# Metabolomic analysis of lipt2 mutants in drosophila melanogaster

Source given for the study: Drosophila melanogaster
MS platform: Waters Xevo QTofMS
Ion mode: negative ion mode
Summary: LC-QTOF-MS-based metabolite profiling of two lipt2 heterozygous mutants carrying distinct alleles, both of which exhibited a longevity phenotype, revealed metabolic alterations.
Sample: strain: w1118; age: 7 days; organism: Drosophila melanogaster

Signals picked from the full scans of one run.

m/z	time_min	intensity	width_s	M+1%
103.039	12.35	5.1e0	7	-
105.017	12.35	5.1e0	3	-
89.023	12.38	1.3e1	8	-
153.056	12.38	3.0e0	2	-
155.001	12.41	7.1e0	5	-
291.009	12.41	4.1e0	4	-
155.070	12.43	1.1e1	10	-
158.987	12.43	9.1e0	10	-
130.949	12.43	7.1e0	5	-
96.044	12.43	3.0e0	13	-
89.027	12.45	1.3e1	6	-
91.004	12.45	8.1e0	12	-
60.015	12.46	1.2e1	11	-
138.017	12.48	2.0e0	6	-
124.030	12.49	2.0e0	6	-
142.454	12.50	3.0e0	6	-
244.158	12.52	8.1e0	14	-
209.001	12.52	7.1e0	7	-
87.050	12.53	4.1e0	5	-
182.990	12.54	1.1e1	9	-
92.923	12.54	2.0e0	5	-
121.034	12.56	5.1e0	9	-
61.011	12.56	3.0e0	6	-
72.944	12.57	5.1e0	2	-
158.988	12.61	9.1e0	6	-
157.991	12.61	7.1e0	3	-
182.985	12.64	1.0e1	4	-
202.988	12.66	1.2e1	9	-
170.078	12.66	4.1e0	4	-
141.155	12.67	2.0e0	7	-
144.975	12.68	7.1e0	4	-
60.071	12.68	2.0e0	6	-
105.021	12.69	7.4e0	9	-
224.983	12.69	4.1e0	6	-
111.083	12.69	3.0e0	5	-
156.104	12.70	1.5e1	5	-
198.153	12.70	1.4e1	5	-
60.019	12.72	1.1e1	13	-
144.072	12.73	4.1e0	4	-
157.999	12.75	7.1e0	5	-
70.942	12.75	3.0e0	4	-
60.115	12.76	2.0e0	4	-
173.118	12.79	1.0e1	4	-
128.000	12.79	7.1e0	12	-
87.040	12.79	3.0e0	8	-
208.997	12.80	6.1e0	6	-
72.945	12.80	4.1e0	11	-
143.025	12.81	1.0e1	5	-
59.756	12.81	3.0e0	6	-
91.001	12.82	7.1e0	5	-
104.951	12.82	3.0e0	6	-
89.024	12.83	1.4e1	48	-
291.022	12.90	4.1e0	7	-
99.042	12.90	2.0e0	7	-
157.990	12.91	7.1e0	6	-
59.242	12.91	2.0e0	4	-
202.984	12.92	1.1e1	8	-
102.956	12.92	7.1e0	12	-
70.948	12.92	4.1e0	4	-
129.095	12.95	6.1e0	8	-
130.946	12.95	4.9e0	6	-
341.113	12.96	1.5e1	5	-
158.987	12.96	1.0e1	8	-
143.024	12.97	9.1e0	7	-
208.998	12.97	5.1e0	5	-
103.040	12.97	5.1e0	11	-
155.069	12.99	7.1e0	4	-
117.016	12.99	3.0e0	3	-
60.017	13.01	1.2e1	11	-
125.040	13.03	6.1e0	4	-
121.034	13.03	3.0e0	6	-
128.005	13.04	7.1e0	5	-
91.004	13.06	1.0e1	11	-
111.085	13.06	4.1e0	8	-
155.000	13.06	3.0e0	4	-
202.988	13.09	9.1e0	10	-
101.019	13.11	3.0e0	4	-
125.041	13.12	7.1e0	7	-
182.986	13.14	1.4e1	8	-
105.019	13.15	6.1e0	5	-
120.039	13.15	5.1e0	8	-
132.990	13.19	4.1e0	3	-
91.001	13.22	7.1e0	4	-
141.238	13.23	3.9e0	6	-
143.023	13.26	6.5e0	4	-
113.989	13.29	5.1e0	8	-
272.187	13.31	1.5e1	4	-
68.999	13.31	2.0e0	8	-
116.972	13.32	1.2e1	6	-
70.949	13.32	4.1e0	6	-
223.018	13.35	9.1e0	5	-
96.965	13.35	7.1e0	6	-
218.003	13.35	2.0e0	7	-
89.023	13.36	1.3e1	5	-
111.032	13.38	3.0e0	8	-
248.956	13.40	3.0e0	3	-
60.016	13.41	8.1e0	11	-
209.002	13.41	4.1e0	6	-
312.192	13.41	2.0e0	5	-
128.963	13.43	1.6e1	6	-
